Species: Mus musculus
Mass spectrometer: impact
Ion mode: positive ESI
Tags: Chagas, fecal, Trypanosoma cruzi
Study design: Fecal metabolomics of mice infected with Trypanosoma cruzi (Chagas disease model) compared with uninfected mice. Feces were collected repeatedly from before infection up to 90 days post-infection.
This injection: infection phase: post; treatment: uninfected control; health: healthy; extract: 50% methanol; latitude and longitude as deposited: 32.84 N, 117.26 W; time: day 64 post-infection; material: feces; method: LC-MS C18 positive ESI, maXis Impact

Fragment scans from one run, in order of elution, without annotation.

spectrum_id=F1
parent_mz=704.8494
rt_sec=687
          mz    rel. int.
    389.2534           81
    409.2717           76
    438.2913          100
    447.2952           98
    467.3137           84
    496.3323           74
    505.3358           93
    563.3781           78
    621.4211           86
    679.4628           97
$$$$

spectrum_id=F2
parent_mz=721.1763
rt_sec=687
          mz    rel. int.
    117.0960           79
    409.2700           89
    431.2835           96
    438.2917          100
    447.2961           94
    460.3044           92
    489.3239           91
    496.3326           76
    621.4199           78
    679.4624           76
$$$$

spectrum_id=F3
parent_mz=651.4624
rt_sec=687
          mz    rel. int.
    117.0947          100
    419.2602           68
    446.2883           86
    482.3159           88
    489.3295           80
    577.3806           84
    628.4095           83
    648.4452           90
    648.7880           66
    648.9279           69
$$$$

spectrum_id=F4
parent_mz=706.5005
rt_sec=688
          mz    rel. int.
    409.2707           94
    438.2914          100
    447.2950           99
    467.3124          100
    496.3327           84
    505.3367           80
    525.3537           70
    563.3777           74
    621.4201           77
    679.4630           97
$$$$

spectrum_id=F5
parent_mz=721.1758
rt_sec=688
          mz    rel. int.
    117.0953           78
    402.2624           88
    409.2716           76
    431.2842           93
    433.2803           84
    438.2924           76
    447.2964           83
    460.3035          100
    467.3122           85
    489.3253           83
$$$$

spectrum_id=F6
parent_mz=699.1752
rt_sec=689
          mz    rel. int.
    117.0955           86
    175.1372           68
    389.2541           72
    409.2715           68
    438.2923           73
    447.2956          100
    505.3361           79
    563.3793           78
    621.4213           69
    679.4631           70
$$$$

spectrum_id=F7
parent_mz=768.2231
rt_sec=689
          mz    rel. int.
    117.0959          100
    175.1369           81
    389.2531           55
    446.2896           53
    447.2955           56
    467.3132           55
    475.3092           62
    621.4183           60
    720.8335           62
    721.1672           62
$$$$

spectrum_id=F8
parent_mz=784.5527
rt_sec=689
          mz    rel. int.
    117.0952          100
    157.1259           81
    175.1359           72
    409.2744           77
    410.2607           87
    447.2941           76
    468.3036           97
    497.3241           78
    555.3640           71
    563.3788           79
$$$$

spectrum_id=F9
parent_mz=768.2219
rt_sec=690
          mz    rel. int.
    117.0961          100
    157.1258           66
    175.1366           84
    417.2684           66
    438.2914           64
    446.2887           72
    504.3271           63
    621.4203           72
    679.4621           61
    737.4995           75
$$$$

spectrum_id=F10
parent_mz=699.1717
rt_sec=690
          mz    rel. int.
    117.0953           75
    389.2541           67
    409.2714           60
    438.2900           66
    447.2953          100
    467.3124           65
    505.3360           82
    563.3779           65
    621.4190           74
    679.4629           69
$$$$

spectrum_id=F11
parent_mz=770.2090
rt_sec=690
          mz    rel. int.
    117.0956           85
    409.2677          100
    438.2894           85
    446.2858           97
    447.2926           88
    467.3117           93
    496.3316           80
    504.3298          100
    533.3493           79
    737.5015           81
$$$$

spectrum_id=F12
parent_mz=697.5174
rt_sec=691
          mz    rel. int.
    117.0952           95
    175.1365           82
    389.2530           74
    409.2684           83
    438.2917           83
    447.2944          100
    467.3117           88
    496.3314           64
    505.3375           74
    621.4168           63
$$$$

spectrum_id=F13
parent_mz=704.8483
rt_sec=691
          mz    rel. int.
    389.2523           70
    409.2686           80
    438.2888           86
    447.2931          100
    467.3101           86
    496.3300           74
    505.3343           90
    563.3752           81
    621.4180           89
    679.4594           94
$$$$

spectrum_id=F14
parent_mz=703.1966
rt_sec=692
          mz    rel. int.
    389.2512           77
    409.2683           98
    438.2892          100
    447.2933           93
    467.3100           97
    496.3317           83
    505.3350           81
    563.3763           74
    621.4169           82
    679.4589           95
$$$$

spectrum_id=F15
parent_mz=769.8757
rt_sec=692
          mz    rel. int.
    117.0952           98
    175.1361           92
    417.2666           78
    438.2878           82
    446.2841          100
    447.2930           84
    475.3072           83
    504.3264           86
    505.3349           84
    679.4594           82
$$$$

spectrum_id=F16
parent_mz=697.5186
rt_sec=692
          mz    rel. int.
    117.0947           69
    175.1366           68
    389.2517           65
    409.2688           75
    438.2883           85
    447.2932          100
    467.3095           61
    496.3300           59
    505.3346           73
    563.3751           63
$$$$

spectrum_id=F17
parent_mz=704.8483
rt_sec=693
          mz    rel. int.
    389.2527           71
    409.2679           75
    438.2895           88
    447.2942          100
    467.3097           90
    496.3308           71
    505.3349           84
    563.3759           82
    621.4183           87
    679.4605           95
$$$$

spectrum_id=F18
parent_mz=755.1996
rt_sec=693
          mz    rel. int.
    117.0953           58
    409.2698           52
    424.2723           55
    438.2889           52
    453.2948           69
    467.3102           48
    482.3152           57
    540.3571           56
    706.1520           84
    706.4872          100
$$$$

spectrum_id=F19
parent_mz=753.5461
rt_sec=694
          mz    rel. int.
    117.0954           57
    175.1359           52
    409.2674           55
    424.2752           63
    453.2935           58
    511.3375           64
    679.4603           63
    706.1528           86
    706.4836          100
    706.8193           64
$$$$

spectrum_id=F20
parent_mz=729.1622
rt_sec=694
          mz    rel. int.
    706.1499           88
    706.4858          100
    706.8194           67
    707.1537           33
    707.4879           14
    707.8154            5
    725.4944           13
    725.8328           16
    726.1659           12
    726.5001            5
$$$$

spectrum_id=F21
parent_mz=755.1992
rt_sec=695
          mz    rel. int.
    409.2703           75
    424.2763           86
    438.2919           74
    447.2965           73
    453.2957           98
    482.3183           83
    511.3389           69
    706.1509           77
    706.4890          100
    709.4738           66
$$$$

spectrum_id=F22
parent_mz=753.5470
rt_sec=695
          mz    rel. int.
    117.0958           71
    175.1362           56
    447.2952           53
    453.2953           58
    467.3131           70
    482.3176           58
    679.4600           56
    706.1542           75
    706.4872          100
    737.5051           58
$$$$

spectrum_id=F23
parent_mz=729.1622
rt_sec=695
          mz    rel. int.
    706.1540           94
    706.4865          100
    706.8238           68
    707.1570           35
    707.4933           14
    707.8227            4
    725.4996           22
    725.8369           28
    726.1702           20
    726.4995            9
$$$$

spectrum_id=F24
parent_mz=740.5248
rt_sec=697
          mz    rel. int.
    117.0958          100
    389.2525           67
    409.2701           79
    431.2824           74
    460.3055           74
    467.3127           66
    489.3249           64
    518.3470           65
    679.4685           66
    737.5043           76
$$$$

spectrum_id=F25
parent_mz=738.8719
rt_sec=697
          mz    rel. int.
    117.0954          100
    175.1376           72
    402.2638           67
    431.2857           68
    447.2936           70
    467.3134           77
    496.3333           64
    505.3327           69
    665.4460           64
    735.8382           71
$$$$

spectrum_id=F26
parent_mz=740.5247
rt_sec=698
          mz    rel. int.
    117.0950           97
    402.2606           79
    409.2704           80
    431.2792          100
    438.2897           80
    460.3029           82
    467.3109           92
    489.3220           85
    505.3359           91
    518.3436           81
$$$$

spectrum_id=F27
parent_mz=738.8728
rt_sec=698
          mz    rel. int.
    117.0947          100
    157.1259           80
    175.1365           95
    431.2818           91
    433.2766           77
    438.2889           96
    447.2933           95
    460.3019           95
    467.3109           82
    679.4577           74
$$$$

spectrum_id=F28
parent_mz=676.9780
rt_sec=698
          mz    rel. int.
     99.0850           60
    117.0958          100
    175.1359           64
    410.2611           64
    439.2759           58
    468.3032           74
    497.3175           60
    555.8628           64
    584.3785           73
    621.4117           73
$$$$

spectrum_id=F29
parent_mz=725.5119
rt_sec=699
          mz    rel. int.
    409.2693           18
    438.2920           18
    447.2933           17
    467.3129           15
    496.3311           19
    706.1509           97
    706.4847          100
    706.8189           64
    707.1509           23
    721.8287           17
$$$$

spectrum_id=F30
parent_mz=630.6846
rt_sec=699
          mz    rel. int.
    158.9679           85
    226.9549          100
    389.2512           59
    409.2674           60
    438.2874           58
    454.2873           53
    467.3060           83
    496.3275           68
    554.3643           65
    554.8697           60
$$$$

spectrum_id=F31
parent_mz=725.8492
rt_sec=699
          mz    rel. int.
    409.2682           22
    438.2898           26
    447.2929           25
    467.3109           23
    496.3306           25
    525.3555           20
    706.1517           89
    706.4859          100
    706.8205           62
    707.1569           26
$$$$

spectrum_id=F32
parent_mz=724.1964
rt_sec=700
          mz    rel. int.
    467.3092           30
    496.3316           26
    505.3315           24
    706.1492           71
    706.4864           58
    706.8194           32
    720.8259           67
    721.1616          100
    721.4957           72
    721.8337           33
$$$$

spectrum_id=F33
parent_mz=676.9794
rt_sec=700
          mz    rel. int.
    117.0946          100
    133.0896           75
    410.2547           64
    438.2885           78
    496.3354           70
    497.3230           81
    505.3344           82
    541.3463           66
    584.3917           67
    642.4303           65
$$$$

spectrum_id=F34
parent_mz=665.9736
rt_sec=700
          mz    rel. int.
    117.0956           59
    226.9537           78
    388.2492           64
    417.2717           70
    475.3094           58
    504.3282           64
    663.4437          100
    663.6930           70
    663.9495           91
    664.1921           58
$$$$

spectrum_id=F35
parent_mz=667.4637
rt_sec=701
          mz    rel. int.
    117.0957          100
    374.2265           54
    417.2624           55
    424.2740           65
    461.2905           62
    467.3067           60
    526.3478           57
    533.3527           79
    613.4030           55
    664.4418           58
$$$$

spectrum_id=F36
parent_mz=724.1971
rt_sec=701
          mz    rel. int.
    438.2918           55
    447.2941           56
    496.3314           46
    505.3367           46
    679.4607           49
    706.1535           62
    706.4840           60
    720.8259           62
    721.1599          100
    721.4963           54
$$$$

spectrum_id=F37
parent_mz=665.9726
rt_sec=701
          mz    rel. int.
    117.0949           98
    226.9559           84
    233.1791           54
    475.3067           56
    533.3455           77
    533.8498           52
    562.3704           52
    663.4462           68
    663.6964          100
    663.9493           63
$$$$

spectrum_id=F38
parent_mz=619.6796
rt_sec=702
          mz    rel. int.
    380.2466           72
    438.2909           70
    467.3100          100
    467.8176           53
    525.3532           45
    573.3549           38
    609.3815           63
    612.9045           38
    617.4072           68
    617.9099           64
$$$$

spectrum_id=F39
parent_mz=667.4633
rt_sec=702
          mz    rel. int.
     87.0482           78
    117.0942           85
    133.0887           84
    410.2604           84
    417.2690           82
    432.2732           79
    446.2867           83
    475.3049           79
    511.3367           79
    533.3469          100
$$$$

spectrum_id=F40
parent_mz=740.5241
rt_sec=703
          mz    rel. int.
    117.0955           81
    402.2610           73
    409.2687           78
    431.2809           86
    438.2889          100
    447.2919           80
    460.3003           91
    467.3089           82
    489.3228           81
    737.4976           84
$$$$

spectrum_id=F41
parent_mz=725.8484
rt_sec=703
          mz    rel. int.
    409.2682           81
    438.2881           80
    447.2933           77
    467.3099          100
    496.3297           70
    505.3347           60
    525.3511           65
    563.3743           56
    621.4166           60
    679.4577           67
$$$$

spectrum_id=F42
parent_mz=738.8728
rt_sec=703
          mz    rel. int.
    117.0950           96
    175.1352           70
    402.2600           71
    409.2698          100
    431.2800           75
    447.2948           88
    460.3023           75
    467.3087           81
    489.3223           75
    518.3457           77
$$$$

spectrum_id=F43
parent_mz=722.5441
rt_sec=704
          mz    rel. int.
    380.2480           68
    409.2690           90
    438.2891          100
    447.2928           98
    467.3103           97
    496.3311           90
    505.3364           70
    525.3506           75
    621.4163           68
    679.4579           84
$$$$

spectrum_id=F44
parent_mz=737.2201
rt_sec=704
          mz    rel. int.
    117.0953           79
    402.2588           71
    409.2691           84
    431.2803          100
    438.2911           89
    447.2944           85
    460.3014           79
    467.3095           84
    489.3217           89
    496.3338           83
$$$$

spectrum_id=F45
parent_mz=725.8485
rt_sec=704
          mz    rel. int.
    380.2480           63
    409.2682          100
    438.2890          100
    447.2933           87
    467.3104           97
    496.3306           89
    505.3351           72
    525.3526           68
    621.4186           74
    679.4605           83
$$$$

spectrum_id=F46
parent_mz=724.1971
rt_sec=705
          mz    rel. int.
    409.2682           67
    438.2902           91
    447.2950          100
    467.3104           88
    496.3315           91
    505.3359           75
    525.3533           64
    563.3776           69
    621.4185           72
    679.4608           81
$$$$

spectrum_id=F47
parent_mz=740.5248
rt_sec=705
          mz    rel. int.
    431.2820           80
    438.2901           97
    447.2934           76
    460.3042          100
    467.3116           78
    489.3242           81
    496.3315           64
    518.3461           79
    723.4854           67
    737.4993           80
$$$$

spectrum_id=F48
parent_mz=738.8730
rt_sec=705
          mz    rel. int.
    117.0951           87
    402.2607           90
    409.2672           88
    431.2816           87
    438.2909           92
    447.2923           82
    460.3004           96
    467.3118           91
    489.3230          100
    496.3318           79
$$$$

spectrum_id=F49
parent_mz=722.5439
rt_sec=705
          mz    rel. int.
    409.2701           93
    438.2904           98
    447.2947           86
    467.3110          100
    496.3321           87
    505.3363           77
    525.3505           69
    563.3779           68
    621.4196           76
    679.4635           75
$$$$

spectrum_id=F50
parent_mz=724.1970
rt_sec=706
          mz    rel. int.
    389.2538           77
    409.2711           78
    438.2917           98
    447.2958           99
    467.3119          100
    496.3330           86
    505.3375           90
    525.3540           72
    563.3782           75
    679.4626           93
$$$$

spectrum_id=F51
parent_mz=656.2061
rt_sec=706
          mz    rel. int.
    117.0947           84
    133.0898           89
    410.2630           89
    424.2775           69
    432.2743           72
    438.2951           70
    439.2774           96
    482.3186           78
    526.3506          100
    540.3576           72
$$$$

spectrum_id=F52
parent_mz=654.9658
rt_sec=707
          mz    rel. int.
    117.0964           90
    395.2567           61
    424.2707           64
    453.2977          100
    497.3260           64
    504.3304           78
    519.3401           62
    548.3560           67
    555.3715           75
    652.4344           82
$$$$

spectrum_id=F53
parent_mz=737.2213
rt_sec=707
          mz    rel. int.
    117.0956           72
    409.2709           66
    431.2852          100
    438.2913           69
    447.2960           78
    460.3050           79
    467.3123           86
    496.3341           66
    518.3453           70
    547.3663           73
$$$$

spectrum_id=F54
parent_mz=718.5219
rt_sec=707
          mz    rel. int.
    117.0958           96
    389.2552           78
    409.2719           96
    438.2921           94
    447.2969          100
    467.3114           99
    496.3323           90
    505.3384           92
    563.3798           89
    621.4210           85
$$$$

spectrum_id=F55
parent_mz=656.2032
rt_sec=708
          mz    rel. int.
    395.2544           85
    424.2728           87
    447.2850           94
    453.2997           78
    468.3053          100
    483.3065           78
    489.3192           87
    519.3358           88
    533.3472           76
    606.3961           90
$$$$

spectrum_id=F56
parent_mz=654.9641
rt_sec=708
          mz    rel. int.
    117.0948           86
    133.0906           85
    175.1375           84
    226.9527          100
    395.7565           79
    468.2955           79
    482.3224           80
    511.8387           81
    533.3468           91
    569.3797           92
$$$$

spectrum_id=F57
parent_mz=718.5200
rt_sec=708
          mz    rel. int.
    117.0953           74
    175.1375           57
    409.2708           75
    438.2891           69
    447.2956          100
    467.3124           77
    505.3374           79
    563.3790           64
    621.4202           65
    679.4637           71
$$$$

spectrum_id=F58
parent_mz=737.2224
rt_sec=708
          mz    rel. int.
    117.0956           71
    431.2829          100
    438.2906           90
    447.2965           76
    460.3024           89
    467.3132           96
    489.3240           92
    496.3352           71
    518.3454           80
    679.4612           69
$$$$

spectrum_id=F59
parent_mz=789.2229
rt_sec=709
          mz    rel. int.
    117.0952           77
    417.2681           58
    438.2865           58
    446.2867           71
    447.2953           58
    475.3072           75
    504.3300           60
    725.8368           58
    740.1762           68
    740.5109          100
$$$$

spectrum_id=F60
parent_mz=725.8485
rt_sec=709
          mz    rel. int.
    389.2516           64
    409.2676           84
    438.2882          100
    447.2924           77
    467.3092          100
    496.3301           89
    505.3335           67
    525.3499           74
    621.4167           65
    679.4578           84
$$$$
